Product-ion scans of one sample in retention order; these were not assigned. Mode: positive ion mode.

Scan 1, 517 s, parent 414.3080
95.0888=1187
105.0729=923
107.0889=970
109.1042=1207
119.0888=2218
121.1041=1250
131.0886=970
133.1045=2108
135.1198=724
137.0994=1041
137.1356=1028
138.0584=2118
145.1045=1504
147.1206=1576
149.0995=3804
149.1360=943
159.1206=1774
173.1365=836
174.1320=790
189.1678=4773
190.1712=697
194.1218=7368
195.1249=868
208.1373=1161
215.1840=4316
220.1377=6660
221.1412=989
233.1949=3501
234.1540=828
258.1543=1099
260.1687=713
272.1700=1580
282.2269=944
396.2973=10000
397.3004=2732
414.3082=4780

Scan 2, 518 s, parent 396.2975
95.0897=242
105.0714=339
107.0896=231
109.1040=370
119.0878=379
121.1036=260
123.1194=335
131.0889=469
133.1038=609
138.0587=468
143.0887=229
145.1049=1162
147.1206=418
157.0935=286
159.1205=1487
172.1279=307
173.1365=649
182.1214=236
187.1518=278
189.1682=406
194.1212=1451
195.1225=317
208.1372=292
215.1838=7671
216.1871=1528
220.1388=918
234.1524=469
258.1535=1647
259.1600=439
260.1696=427
272.1702=2686
273.1743=585
286.1855=1434
287.1891=373
350.2914=239
396.2971=10000

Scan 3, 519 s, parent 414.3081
95.0886=256
105.0729=214
107.0886=259
109.1044=289
119.0887=2299
120.0920=273
121.1040=285
131.0887=186
133.1044=772
135.1199=212
138.0582=3354
139.0616=251
145.1046=448
147.1203=472
149.0995=422
149.1358=467
159.1206=668
161.1362=423
166.1262=213
173.1361=271
189.1679=3870
190.1716=625
191.1826=268
194.1217=10000
195.1250=1281
207.1791=271
208.1378=905
210.1171=380
215.1839=1954
216.1871=358
220.1378=770
233.1945=663
272.1702=343
396.2966=1226
397.3009=365
414.3078=657

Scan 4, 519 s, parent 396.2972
105.0729=357
107.0894=277
109.1040=448
119.0887=604
121.1043=311
123.1200=281
131.0881=529
133.1041=760
137.1357=216
138.0582=430
145.1046=1331
147.1198=617
159.1206=1737
160.1235=272
172.1275=300
173.1364=951
187.1527=277
189.1680=480
194.1215=1241
195.1233=224
208.1372=276
215.1837=10000
216.1872=1680
220.1385=268
234.1528=383
258.1542=1412
259.1590=335
260.1703=564
266.1979=229
272.1700=3647
273.1747=967
274.1842=349
286.1857=1627
287.1896=345
350.2910=215
396.2970=7866

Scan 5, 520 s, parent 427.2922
119.0896=298
122.0399=108
135.1203=235
137.0628=3733
138.0659=389
159.1187=111
189.1681=524
194.1217=400
195.1445=121
208.1373=293
215.1842=267
233.1942=148
354.2857=149
425.2957=10000

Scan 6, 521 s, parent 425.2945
93.0722=72
94.0453=70
99.0833=102
107.0876=103
109.1046=85
122.0388=139
135.1198=335
137.0630=4253
138.0661=310
145.1077=50
159.0844=50
165.1301=52
177.0950=54
177.1319=72
179.0741=70
193.1244=55
195.1387=69
207.1445=87
208.1390=215
209.1565=100
221.1583=100
222.1554=52
235.1721=57
255.1025=66
256.1111=51
257.1947=86
277.2198=54
283.1024=92
298.1251=91
354.1858=141
354.2850=157
355.1960=243
356.1946=84
422.2742=452
423.2755=258
425.2948=10000

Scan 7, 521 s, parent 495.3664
80.0533=506
95.0906=652
109.1043=1181
119.0899=511
135.1207=587
137.0626=2432
137.1357=516
147.0477=529
147.1205=752
151.0799=1125
159.1230=569
189.1690=557
191.1832=1520
193.0875=516
198.0950=845
215.1841=1366
217.2018=539
235.2107=1763
272.1331=10000
273.1375=1844
286.1518=1331
293.1921=1204
294.1888=451
338.1835=897
350.2918=557
371.2420=1138
372.2441=524
385.2615=479
418.2823=2856
419.2861=1644
476.3259=3914
477.3294=1334
481.3534=1196
492.3190=804
493.3307=965
495.3669=4758

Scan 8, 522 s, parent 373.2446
79.0592=199
81.0730=373
93.0710=330
97.0714=194
107.0888=338
109.1025=244
117.0365=521
119.0880=297
121.1044=609
123.1201=224
131.0521=496
133.1021=295
137.0641=1528
145.0315=4043
145.1047=302
146.0356=524
149.0623=728
151.0784=360
152.0740=1146
153.0776=247
156.0829=275
157.0658=194
159.0475=282
159.1242=191
163.1507=373
176.0518=214
177.0584=10000
178.0625=1179
182.1030=302
187.0406=252
189.1681=380
201.0592=642
204.0451=237
219.0692=5469
220.0742=934
373.2451=841

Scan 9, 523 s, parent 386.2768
95.0887=415
107.0881=196
109.1045=446
119.0883=841
121.1044=346
123.1186=373
133.1059=232
135.1195=509
136.0801=344
138.0564=1492
148.0786=739
149.1342=198
152.0733=195
159.1207=222
162.0946=232
166.0900=10000
167.0931=936
180.1067=1355
189.1687=1205
191.1828=227
192.1065=349
194.1223=543
206.1220=252
215.1824=518
220.1375=256
232.1393=317
233.1945=356
246.1549=256
312.2380=1277
313.2468=242
340.2327=734
340.2680=205
358.2822=756
368.2636=377
370.2817=621
386.2765=1622

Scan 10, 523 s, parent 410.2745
94.0688=166
95.0882=211
105.0731=138
119.0895=691
123.1210=335
133.1070=187
135.1206=148
137.0635=414
138.0579=1829
145.1032=215
147.1197=152
148.1146=252
149.1337=265
152.0748=191
159.1186=232
163.1526=152
189.1673=1180
194.1219=10000
195.1233=156
208.1360=872
210.1135=158
215.1829=819
220.1351=648
222.1188=249
233.1878=168
234.1552=206
248.1713=155
258.1565=204
260.1692=249
300.2383=521
312.2388=422
368.3012=4619
386.3121=630
396.2970=1095
408.2529=135
410.2755=1042

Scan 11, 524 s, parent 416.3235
95.0891=277
107.0886=159
109.1046=414
119.0890=242
121.1045=261
135.1200=409
137.1364=173
138.0583=2505
139.0612=208
147.1199=158
148.1153=171
149.1366=172
189.1681=259
191.1834=767
194.1218=10000
195.1253=1245
208.1372=1251
215.1841=170
217.1994=260
220.1381=456
234.1543=381
235.2102=702
248.1701=194
260.1701=979
261.1740=207
274.1851=369
300.2381=196
368.3014=1116
369.3051=306
370.3165=178
386.3129=322
396.2980=218
398.3131=1793
399.3157=532
414.3089=656
416.3232=1863

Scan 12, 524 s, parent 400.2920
95.0884=793
105.0730=666
107.0884=611
109.1042=814
119.0879=1256
121.1036=908
132.0854=1432
133.1040=1619
137.0984=964
145.1050=815
147.1193=1203
149.0993=2339
149.1354=916
152.0735=841
159.1203=1367
178.0915=599
180.1059=9082
181.1087=1119
189.1677=2820
194.1211=2184
206.1218=4692
208.1360=1224
215.1835=2654
220.1391=1307
233.1948=3091
244.1371=1656
246.1529=914
258.1528=1261
260.1699=600
272.1706=642
354.2848=2245
372.2985=760
382.2811=10000
383.2844=2671
398.3122=1930
400.2916=3184

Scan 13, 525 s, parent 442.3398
109.1047=407
137.0623=384
138.0570=412
148.1164=361
166.0903=3264
167.0930=397
189.1672=454
192.1840=246
194.1201=494
204.1042=1112
205.1061=903
215.1798=335
222.1532=10000
223.1571=1796
236.1707=901
248.1676=268
262.1834=321
286.1865=266
300.2015=343
300.2371=368
304.1947=268
312.2383=618
368.3018=7485
369.3051=2167
370.3072=333
395.3172=292
396.2966=714
397.3000=264
414.3460=1124
415.3519=247
421.2977=270
424.3276=851
425.3283=304
439.3087=2944
440.3087=1428
442.3393=2118

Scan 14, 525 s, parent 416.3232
95.0886=239
109.1042=414
121.1045=208
123.1201=177
135.1204=379
137.1353=162
138.0583=1864
139.0614=153
148.1156=309
149.1348=131
152.0738=132
166.1261=227
191.1834=667
194.1217=10000
195.1248=1201
208.1376=1155
217.1993=208
220.1382=335
234.1537=296
235.2101=531
246.1530=133
248.1692=186
260.1694=876
261.1743=149
274.1859=310
300.2379=276
312.2388=149
368.3011=1826
369.3047=432
370.3137=187
386.3115=410
396.2965=140
398.3122=1278
399.3149=354
414.3079=580
416.3233=1305

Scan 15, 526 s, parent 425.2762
93.0736=537
95.0888=357
99.0839=619
105.0725=423
107.0520=301
107.0881=1202
119.0895=508
121.0688=746
122.0404=386
135.0839=491
135.1200=6528
136.1228=969
137.0629=10000
138.0661=833
141.0937=800
145.0318=314
145.1051=486
147.0840=683
159.1208=743
177.0584=842
177.1308=1578
181.1269=421
187.1148=314
189.1321=788
195.1424=1747
201.1313=582
205.1249=396
207.1428=2489
208.1429=439
215.1484=643
219.1431=595
257.1949=2406
258.1977=354
275.2058=1053
422.2755=764
423.2775=338

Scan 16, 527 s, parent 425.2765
93.0731=890
99.0833=728
105.0727=577
107.0887=1641
119.0886=728
121.0679=1235
131.0891=446
133.0683=439
135.0840=514
135.1200=10000
136.1234=1099
137.0629=7358
138.0668=659
141.0945=1294
145.0319=475
145.1047=590
147.0838=1198
149.0628=412
159.0844=405
159.1204=1102
173.1361=437
177.0582=991
177.1310=2311
181.1264=527
187.1158=511
189.1314=1306
195.1417=2764
201.1313=959
205.1265=636
207.1423=3633
208.1454=542
215.1471=947
219.1426=894
257.1949=3401
258.1986=620
275.2058=1775

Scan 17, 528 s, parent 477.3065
137.0620=602
151.0793=292
151.1157=292
152.0828=269
177.0970=254
189.1672=448
191.1829=506
204.1042=361
215.1821=498
222.1539=719
229.1585=285
233.1953=377
234.1529=370
235.2100=282
257.1551=229
268.2088=258
279.2369=583
281.1206=674
282.2257=239
324.2737=731
325.2805=275
336.2770=235
338.2903=626
339.2919=233
364.3053=274
368.3006=638
392.3391=1436
396.2965=633
402.2928=228
420.3693=354
438.3404=403
442.3426=676
443.3415=292
474.2986=676
475.2936=353
477.3053=10000

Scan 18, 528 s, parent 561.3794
109.1043=162
117.0373=181
119.0883=488
133.1085=180
136.1133=367
137.0634=384
145.0314=1965
146.0388=265
159.1208=365
177.0588=10000
178.0619=1121
189.1675=1082
190.1700=197
195.0706=461
215.1836=1059
216.1878=377
233.1928=215
329.1909=273
341.1927=1920
342.1973=556
345.2171=179
350.2895=308
354.2853=173
368.2992=343
402.2852=203
405.2233=194
419.2398=618
420.2427=321
481.3471=183
527.3879=205
543.3676=3081
544.3720=1287
545.3752=339
558.4016=167
559.4055=231
561.3857=641

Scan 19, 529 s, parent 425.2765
93.0733=514
99.0837=413
105.0735=230
107.0888=770
109.1044=273
119.0887=316
121.0679=579
122.0395=341
131.0884=223
135.0843=230
135.1200=4556
136.1235=506
137.0630=10000
138.0665=706
141.0945=501
145.0321=219
145.1052=255
147.0839=563
159.1206=462
173.1358=232
177.0585=421
177.1312=942
181.1262=275
187.1163=256
189.1316=594
195.1420=1163
201.1314=462
205.1264=305
207.1424=1443
208.1457=229
209.1578=238
215.1485=316
219.1429=322
257.1953=1218
258.1980=231
275.2061=594

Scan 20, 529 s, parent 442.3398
81.0732=322
119.0906=551
123.1210=331
133.1049=475
135.1190=387
137.0614=421
138.0578=627
145.1043=342
148.1176=418
151.0776=444
161.1351=320
163.1511=376
166.0905=3821
180.1074=311
189.1675=876
194.1199=868
215.1843=605
222.1539=10000
223.1560=1145
233.1965=444
234.1546=317
236.1690=1224
237.1704=387
262.1827=438
272.1667=308
300.2373=399
312.2394=523
326.2518=294
340.3048=416
368.3011=7559
369.3063=2676
396.2935=1006
397.3021=407
414.3441=1244
424.3245=543
442.3391=2310

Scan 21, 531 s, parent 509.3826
107.0893=211
109.1044=311
119.0889=238
137.0632=658
143.0893=245
145.1037=230
159.1201=204
162.1310=261
163.1517=321
189.1667=232
215.1837=1962
216.1855=258
226.1640=220
233.1946=283
265.1972=266
281.2145=237
307.2072=2024
308.2112=672
321.2215=231
322.2612=293
333.2249=248
347.2416=261
350.2924=1122
351.2923=518
359.2419=261
361.2546=258
368.3018=486
371.2404=1091
372.2404=209
373.2556=269
385.2559=2430
386.2622=591
387.2660=358
396.2966=235
399.2701=463
509.3824=10000

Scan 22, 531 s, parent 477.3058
137.0625=1143
151.0730=121
153.0583=132
179.0735=226
215.1870=248
222.1548=293
223.1587=125
229.1583=129
248.1753=171
257.1568=403
268.2112=140
279.2305=118
281.1211=714
282.1214=150
282.2284=235
284.2476=122
304.1927=148
309.1143=118
310.1093=129
324.2710=276
325.2808=170
336.2727=281
338.2904=537
350.2882=139
364.3073=165
369.3060=136
392.3352=726
393.3391=154
408.2418=163
420.3669=318
424.3255=222
425.3345=125
442.3416=145
464.3276=195
474.4173=288
477.3058=10000

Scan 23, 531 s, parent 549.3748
109.1043=87
119.0871=63
123.1193=80
137.0634=293
151.0786=182
161.1351=99
189.1700=170
204.1031=1004
205.1083=280
215.1826=124
216.1067=73
232.1022=76
317.1894=406
318.1938=87
326.2571=82
331.1933=63
341.1931=69
343.2091=136
345.1866=415
346.1967=77
354.2881=284
355.2865=83
392.2964=107
397.2987=67
418.2803=616
419.2813=220
426.2736=147
436.2902=3557
437.2938=1279
438.2974=205
529.3565=97
531.3632=155
546.3868=163
547.3619=358
547.4423=90
549.3754=10000

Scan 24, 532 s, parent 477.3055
109.1049=759
137.0626=4593
151.0794=648
166.0894=668
177.0986=506
179.0766=612
189.1683=804
194.1252=531
215.1820=926
222.1539=1719
236.1687=607
254.1978=491
279.1774=506
281.1188=567
282.2290=511
286.1901=465
308.2369=743
324.2708=824
338.2912=1781
350.2894=592
364.3087=698
368.2965=1644
369.3041=860
378.2528=470
392.3366=1689
393.3378=718
396.2961=759
420.3706=521
424.3319=860
442.3345=1498
443.3407=688
464.3206=875
474.4141=916
475.2957=723
475.3357=551
477.3053=10000

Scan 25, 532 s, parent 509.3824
109.1051=892
119.0879=581
121.1066=479
133.1035=510
137.0621=1669
143.0921=448
145.1052=417
146.1068=390
151.0838=404
159.1212=1003
173.1357=426
177.0600=506
189.1672=563
212.1446=444
215.1832=3323
226.1626=772
233.1940=435
293.1918=381
307.2076=1499
333.2198=634
347.2492=408
350.2902=1455
357.2255=919
359.2351=484
368.3008=1814
369.3020=546
371.2380=980
373.2505=457
385.2578=2710
386.2596=963
399.2679=737
449.2752=1007
495.3691=1268
506.4439=479
507.3239=963
509.3831=10000

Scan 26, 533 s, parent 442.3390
119.0889=490
123.1196=223
135.1189=241
137.0647=316
138.0588=305
149.1396=221
151.0763=439
159.1221=223
162.1335=243
166.0895=2617
173.1385=291
180.1061=586
189.1675=1482
194.1229=428
215.1833=280
216.1816=271
222.1528=8359
223.1555=1180
233.1952=668
236.1704=780
262.1862=374
274.1858=241
300.2392=462
312.2386=640
340.3040=311
350.2887=223
368.3021=10000
369.3043=2837
396.2964=1136
397.3028=347
414.3426=1057
415.3477=489
424.3300=356
425.3345=225
440.2868=597
442.3398=3223

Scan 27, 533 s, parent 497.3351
101.0743=353
105.0740=456
107.0886=465
119.0896=631
133.1031=511
135.1198=461
137.0629=10000
137.1353=334
138.0653=1274
145.1049=480
149.1011=378
149.1352=382
151.0796=1613
163.0802=656
179.0741=892
189.0955=901
189.1674=1353
203.1834=365
215.1843=936
263.2072=453
279.1743=1727
281.1359=392
293.1907=339
294.1891=480
339.2350=621
350.2896=570
354.2868=1703
355.2859=360
357.2255=974
368.3068=548
371.2362=368
481.3495=3662
482.3535=1451
483.3641=404
494.3432=451
495.3630=4246

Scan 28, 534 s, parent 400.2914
95.0886=151
107.0880=212
109.1050=199
119.0886=2585
120.0910=255
124.0787=268
133.1042=625
145.1035=346
147.1213=334
149.1363=286
152.0736=2100
152.1099=202
153.0772=173
159.1202=558
161.1362=374
166.0900=197
173.1360=171
177.0590=199
180.1057=10000
181.1085=1141
189.1679=3508
190.1704=536
191.1828=235
194.1208=582
196.1009=253
215.1841=1492
216.1860=220
233.1941=375
258.1541=242
326.2541=204
354.2852=900
355.2911=191
372.2972=309
382.2809=848
383.2832=204
400.2931=598

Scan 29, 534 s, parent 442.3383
109.1057=300
119.0895=323
133.1077=228
137.0598=444
138.0597=526
147.1214=239
148.1146=331
151.0809=561
166.0901=2576
167.0934=329
180.1048=639
189.1686=845
194.1205=254
215.1858=383
222.1536=7119
223.1568=1101
233.1949=339
236.1695=681
248.1677=199
250.1483=227
262.1839=344
282.2270=201
300.2365=546
301.2426=191
312.2379=780
340.3037=227
368.3013=10000
369.3044=3127
370.3107=341
396.2939=881
397.3035=364
414.3462=1092
415.3468=367
424.3297=456
440.2840=2275
442.3404=2505

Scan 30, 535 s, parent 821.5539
133.1049=207
137.0628=300
177.0608=184
189.1666=485
215.1833=443
216.1892=186
233.1959=438
234.1989=210
235.2084=184
372.2654=217
382.2802=211
384.2954=724
385.2983=293
388.2885=177
396.2997=370
400.2924=435
401.2988=253
402.2841=228
414.3055=264
422.2730=10000
423.2755=2401
424.2832=443
436.2898=223
449.2854=193
468.3152=1113
469.3256=274
475.2875=234
477.3032=184
482.3276=413
800.5626=181
801.5765=180
802.5728=200
818.5532=415
819.4940=360
819.5380=569
821.5633=417

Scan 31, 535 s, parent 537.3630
109.0285=182
137.0621=303
151.0787=229
159.0450=4177
160.0486=377
173.0587=228
177.0541=124
180.1110=112
216.0802=496
217.0866=199
229.0867=604
230.0932=195
243.1028=352
243.1761=160
245.0827=159
248.0682=116
287.1662=151
300.1738=193
301.1492=209
315.1618=1080
316.1696=6494
317.1773=10000
318.1817=1978
319.1835=146
331.1670=528
332.1745=145
340.2328=116
368.3010=280
379.2373=150
397.2333=120
478.4337=189
505.3431=140
521.3800=157
534.4411=162
535.3555=9512
537.3637=4521

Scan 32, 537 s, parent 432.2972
95.0898=969
105.0736=645
107.0893=935
109.1048=1339
119.0905=777
121.1050=811
131.0540=1146
131.0886=562
133.1042=750
135.1222=637
137.0639=1746
137.1365=980
138.0624=630
145.1044=520
149.1357=547
159.1230=573
170.1025=505
182.0979=837
208.1374=939
212.0797=1339
215.0974=750
215.1821=2338
216.1036=528
228.1061=4004
233.1950=709
242.1197=486
254.1228=2542
255.1264=596
280.1348=837
294.1539=1890
338.2545=513
355.2881=532
366.2495=558
429.3091=498
430.2859=543
432.2968=10000

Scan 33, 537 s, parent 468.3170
95.0899=223
109.0687=204
109.1049=489
121.1050=515
123.1193=388
131.0882=207
133.1086=295
135.1201=272
137.0629=267
137.1357=259
143.0890=313
145.1059=204
149.1370=295
151.1152=199
155.0148=233
189.1712=634
191.1852=388
204.1040=1405
205.1072=246
207.1793=248
215.1842=440
232.1742=269
369.3416=204
418.2750=293
422.2746=256
424.3317=223
436.2885=326
452.3564=562
465.3247=1211
466.3298=823
468.3147=10000

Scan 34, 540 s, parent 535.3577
81.0716=88
107.0889=139
135.1169=102
137.0642=328
138.0654=90
151.0794=424
173.1324=126
189.1690=137
215.1846=202
222.1869=136
259.1713=94
315.1613=485
316.1734=363
317.1773=320
329.1900=159
331.1691=1270
332.1675=231
342.2495=194
382.2842=110
384.3004=186
396.2952=243
402.3058=163
403.3615=97
436.2881=178
478.4323=391
479.4352=105
516.4448=111
532.4572=451
533.3289=165
533.4665=207
535.3590=10000

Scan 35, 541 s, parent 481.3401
93.0738=311
95.0890=177
107.0885=390
121.0669=376
122.0402=302
135.0468=267
135.0843=230
135.1196=3284
136.1217=222
137.0625=10000
138.0668=986
145.1039=236
147.0838=375
149.0636=290
151.0782=205
155.1459=357
159.1215=333
161.0992=197
161.1345=195
177.0584=414
177.0924=179
177.1322=237
189.1310=640
197.1575=289
215.1460=298
237.1885=245
251.2049=640
263.2046=1172
264.2087=216
277.2215=205
313.2577=674
314.2648=276
331.2686=699
332.2728=262
411.2586=361
479.3518=216

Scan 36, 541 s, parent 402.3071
95.0883=368
97.1033=202
109.1040=413
119.0883=296
121.1046=316
123.1199=362
124.0779=202
135.1187=385
137.0632=592
149.1350=277
152.0733=1857
166.0885=240
177.0592=200
180.1056=10000
181.1093=837
189.1666=165
191.1839=372
194.1209=1237
206.1247=326
215.1867=161
217.1995=184
220.1368=378
232.1387=202
235.2102=622
246.1541=695
260.1700=379
282.2259=184
326.2554=1855
327.2569=471
354.2493=674
372.2940=646
373.3001=193
384.2977=1831
385.2993=305
400.2917=576
402.3069=1061

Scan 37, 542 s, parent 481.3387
69.0736=219
93.0728=300
95.0890=201
107.0888=534
119.0894=255
121.0672=569
122.0388=308
135.0461=285
135.0829=371
135.1200=3333
136.1228=488
137.0627=10000
138.0657=1334
147.0841=284
149.0630=216
151.0794=224
155.1449=310
159.1208=341
177.0579=568
177.1311=337
189.1302=599
197.1575=450
205.1249=280
215.1450=242
237.1902=304
251.2048=830
257.1581=243
263.2058=1407
264.2106=258
277.2199=218
313.2586=780
314.2595=253
331.2682=706
346.2422=579
411.2613=216
479.3560=419

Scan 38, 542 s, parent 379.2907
91.0572=249
93.0727=403
94.0459=120
95.0883=118
105.0726=389
107.0876=1039
108.0916=106
119.0892=143
121.0674=357
122.0391=388
123.0474=266
123.1182=145
133.1039=3455
134.1074=257
135.1198=909
137.0624=10000
137.1028=181
138.0665=930
139.0692=198
146.0735=103
151.1160=184
161.0990=2480
162.1033=174
177.0946=175
179.0743=397
179.1102=4258
180.1123=308
197.1228=141
201.1894=112

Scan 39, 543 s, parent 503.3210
123.1165=193
125.1001=219
133.1002=159
137.0620=1490
138.0654=288
163.0801=161
177.0585=505
227.1274=184
279.1075=503
281.1203=176
284.1762=549
297.1929=278
302.2544=199
313.2806=162
332.2472=151
368.3015=491
435.2546=155
483.3542=209
500.4203=190
501.3722=311
503.3211=10000

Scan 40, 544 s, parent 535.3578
130.0906=54
151.0788=67
315.1612=130
331.1685=1143
332.1722=202
497.3783=92
507.3268=63
533.3330=58
535.3585=10000

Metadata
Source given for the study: food metagenome
MS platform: maXis
Study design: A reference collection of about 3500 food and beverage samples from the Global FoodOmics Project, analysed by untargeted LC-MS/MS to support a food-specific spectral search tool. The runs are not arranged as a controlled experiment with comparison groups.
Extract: ethanol
Method: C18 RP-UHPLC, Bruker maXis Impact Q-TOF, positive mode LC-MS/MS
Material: food and beverage
Dataset: Global Foodomics dataset 3500
MassIVE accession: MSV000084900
